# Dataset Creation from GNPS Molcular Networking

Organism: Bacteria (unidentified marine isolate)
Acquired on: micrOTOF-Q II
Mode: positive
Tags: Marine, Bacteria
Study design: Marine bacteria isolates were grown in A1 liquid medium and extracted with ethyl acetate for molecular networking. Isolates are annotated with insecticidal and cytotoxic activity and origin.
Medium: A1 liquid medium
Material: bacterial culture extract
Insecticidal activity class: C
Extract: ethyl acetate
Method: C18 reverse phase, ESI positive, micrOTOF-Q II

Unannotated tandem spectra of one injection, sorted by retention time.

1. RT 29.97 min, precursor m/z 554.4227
strong (>30%): 103.0335 313.1795 341.1781 537.3936 552.6152
medium (5-30%): 285.2752 295.1747 314.1824 329.3191 538.4097

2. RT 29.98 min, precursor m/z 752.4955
strong (>30%): 752.4912
medium (5-30%): 163.0773
weak (<5%): 91.0503 117.0721 121.0674 284.7266 291.2388 313.7388 328.7462 735.4766

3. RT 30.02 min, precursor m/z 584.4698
strong (>30%): 371.2255 584.4701
medium (5-30%): 133.0800 311.1837 327.2067 372.2342 373.2381 382.4021 567.4429
weak (<5%): 265.1672

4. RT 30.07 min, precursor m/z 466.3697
strong (>30%): 97.0625 103.0657 283.1679 337.2494 355.2768 357.1700 429.3326 430.3291 449.3419 451.2890

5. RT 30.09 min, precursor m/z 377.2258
strong (>30%): 156.1380
medium (5-30%): 97.0926 100.0703 103.0403 105.0247 107.0773 109.1006 157.1385 269.1905 375.2736

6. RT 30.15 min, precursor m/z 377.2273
strong (>30%): 156.1372
medium (5-30%): 100.0728 105.0769 107.0850 111.0944 266.2472 299.2254 359.2589 375.2596 375.3564

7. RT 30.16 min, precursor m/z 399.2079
strong (>30%): 399.2093
medium (5-30%): 277.2181 295.2249 357.1425 397.3251 397.4200
weak (<5%): 91.0490 98.0933 259.2037 396.4175

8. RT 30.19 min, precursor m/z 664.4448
strong (>30%): 664.4425
medium (5-30%): 163.0746 291.2285 309.2768
weak (<5%): 91.0483 121.0584 310.2799 335.2610 521.2713 647.4318

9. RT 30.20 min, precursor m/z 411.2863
strong (>30%): 121.0641 393.2789 411.2875
medium (5-30%): 105.0671 252.0513 261.2169 267.1805 297.2156 394.2686 409.3286

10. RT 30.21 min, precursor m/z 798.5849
strong (>30%): 357.2773 358.2773 371.2572 372.2574 389.2584 764.5582 765.5455 798.5826
medium (5-30%): 353.2372 409.3119

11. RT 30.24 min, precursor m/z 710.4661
strong (>30%): 495.3660 513.3758 514.3783 708.4647
medium (5-30%): 97.0256 127.0359 267.2692 411.3097 412.3098 496.3690

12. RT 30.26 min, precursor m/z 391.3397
strong (>30%): 94.0600 107.0763 117.0958 149.0212 162.1365 251.0476 330.2361 372.2896 373.3492 389.2422

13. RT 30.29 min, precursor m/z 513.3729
strong (>30%): 97.0261 109.0239 267.2678 305.2441 327.2094 411.3143 412.2928 495.3578 510.5836 511.3872

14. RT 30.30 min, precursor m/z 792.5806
strong (>30%): 792.5894
medium (5-30%): 101.0639 117.0895 133.0812 291.2198 327.7607 399.2356 525.3728 526.3726 776.5682

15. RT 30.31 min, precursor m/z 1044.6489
strong (>30%): 1044.6523
weak (<5%): 118.0674 127.0663 131.0845 386.7879 513.3643 708.4425 715.4163 801.4375 931.5771

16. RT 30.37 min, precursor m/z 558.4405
strong (>30%): 291.2323 305.2461 349.2718 541.4083 555.5552 556.5527
medium (5-30%): 105.0666 107.0508 267.1582 301.2496

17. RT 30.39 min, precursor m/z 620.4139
strong (>30%): 620.4169
medium (5-30%): 91.0506 163.0758 291.2276 295.1577 309.2749 477.2538
weak (<5%): 335.2609 485.3364 603.3790

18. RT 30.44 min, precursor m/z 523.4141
strong (>30%): 520.5812 521.1837 521.5812
medium (5-30%): 270.0813 271.0780 271.3203 288.0840 289.0844 298.3519 327.2122

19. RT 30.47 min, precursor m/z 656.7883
strong (>30%): 283.2119 409.3340 411.2368 459.2831 654.5488
medium (5-30%): 265.1663 311.2850 349.2480 547.8659 641.5107

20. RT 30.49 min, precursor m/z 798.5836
strong (>30%): 353.2451 357.2807 358.2824 371.2567 372.2604 764.5542 781.5529 782.5586 798.5789
medium (5-30%): 763.5524

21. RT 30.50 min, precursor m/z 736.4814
strong (>30%): 539.3929 540.3979
medium (5-30%): 97.0243 293.2818 401.3001 419.3078 420.3136 437.3232 521.3798 734.5349

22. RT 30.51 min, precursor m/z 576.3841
strong (>30%): 576.3862
medium (5-30%): 91.0521 121.0615 163.0769 283.2613 291.2263 292.2247 315.1735 433.2186 441.3156

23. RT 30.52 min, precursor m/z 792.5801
strong (>30%): 792.5806
medium (5-30%): 105.0694 291.2301 313.2034 399.2377 525.3864 526.3898 583.4173 775.5436 776.5570

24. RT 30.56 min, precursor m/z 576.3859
strong (>30%): 576.3870
medium (5-30%): 91.0516 115.0742 163.0769 283.2543 291.2266 309.2775 315.1747 335.2649 433.2155

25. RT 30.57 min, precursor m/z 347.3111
strong (>30%): 97.0939 99.1003 100.1152 108.0432 109.0162 120.0756 126.0683 131.0661 134.0928 286.2177

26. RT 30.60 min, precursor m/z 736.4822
strong (>30%): 539.3914 540.3941
medium (5-30%): 293.2827 311.2936 401.3008 419.3116 437.3271 521.3813 522.3829 541.4035

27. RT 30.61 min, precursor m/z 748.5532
strong (>30%): 748.5529
medium (5-30%): 305.2344 355.2123 481.3471 482.3493 539.3942 540.3951 731.5228 732.5463 746.5492

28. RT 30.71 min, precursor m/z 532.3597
strong (>30%): 91.0494 163.0774 291.2361 389.1961
medium (5-30%): 105.0645 107.0769 109.0995 121.0614 292.2459 309.2744

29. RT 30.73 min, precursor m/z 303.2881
strong (>30%): 91.0482 107.0662 109.1009 213.9218 260.2182 276.1813
medium (5-30%): 223.2330 229.0612 284.1878 301.3122

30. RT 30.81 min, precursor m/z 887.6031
strong (>30%): 302.0956 335.7737 344.7419 364.2846 370.2393 417.2607 418.1447 446.8353 520.3201 579.4852
